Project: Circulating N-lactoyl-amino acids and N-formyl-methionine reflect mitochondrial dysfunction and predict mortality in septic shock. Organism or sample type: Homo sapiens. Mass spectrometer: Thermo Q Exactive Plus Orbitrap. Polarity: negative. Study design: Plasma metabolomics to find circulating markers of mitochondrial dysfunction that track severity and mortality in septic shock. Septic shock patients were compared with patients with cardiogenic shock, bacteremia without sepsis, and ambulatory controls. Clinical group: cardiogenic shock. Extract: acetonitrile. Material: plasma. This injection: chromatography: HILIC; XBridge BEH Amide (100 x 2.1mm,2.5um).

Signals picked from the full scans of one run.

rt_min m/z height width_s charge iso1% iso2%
4.58 211.098 5.6e4 10 - - -
4.58 155.046 3.9e4 17 - - -
4.60 222.098 7.9e5 7 1 8 -
4.60 102.020 6.6e5 8 - - -
4.60 191.108 4.4e5 6 - - -
4.60 371.149 3.4e5 5 - - -
4.60 82.030 2.0e5 10 - - -
4.60 235.098 1.3e5 5 - - -
4.60 234.976 5.4e4 45 - - -
4.60 223.009 5.2e4 5 - - -
4.60 363.123 4.8e4 5 - - -
4.62 151.007 7.0e5 11 1 5 4
4.62 483.151 5.2e5 11 1 23 6
4.62 369.134 5.0e5 10 1 18 -
4.62 434.021 4.1e5 7 1 15 -
4.62 129.019 2.5e5 11 - - -
4.62 171.041 2.1e5 6 - - -
4.62 147.030 2.0e5 8 - - -
4.62 223.098 1.9e5 5 - - -
4.62 147.066 1.9e5 5 - - -
4.62 259.013 1.6e5 5 - - -
4.62 179.108 1.5e5 4 - - -
4.62 430.005 1.3e5 6 - - -
4.62 211.001 1.1e5 4 - - -
4.62 255.088 8.0e4 4 - - -
4.62 302.661 8.0e4 5 - - -
4.62 451.988 7.4e4 7 - - -
4.62 324.094 7.4e4 10 - - -
4.62 437.993 5.1e4 8 - - -
4.62 476.032 4.9e4 5 - - -
4.62 123.902 4.9e4 50 - - -
4.62 432.002 4.7e4 5 - - -
4.62 337.177 3.6e4 12 - - -
4.62 127.051 3.4e4 18 - - -
4.62 497.129 2.9e4 5 - - -
4.64 416.011 6.6e5 7 1 14 8
4.64 113.036 4.4e5 5 - - -
4.64 412.039 3.8e5 7 1 13 -
4.64 163.061 3.5e5 7 - - -
4.64 539.139 3.0e5 6 1 26 -
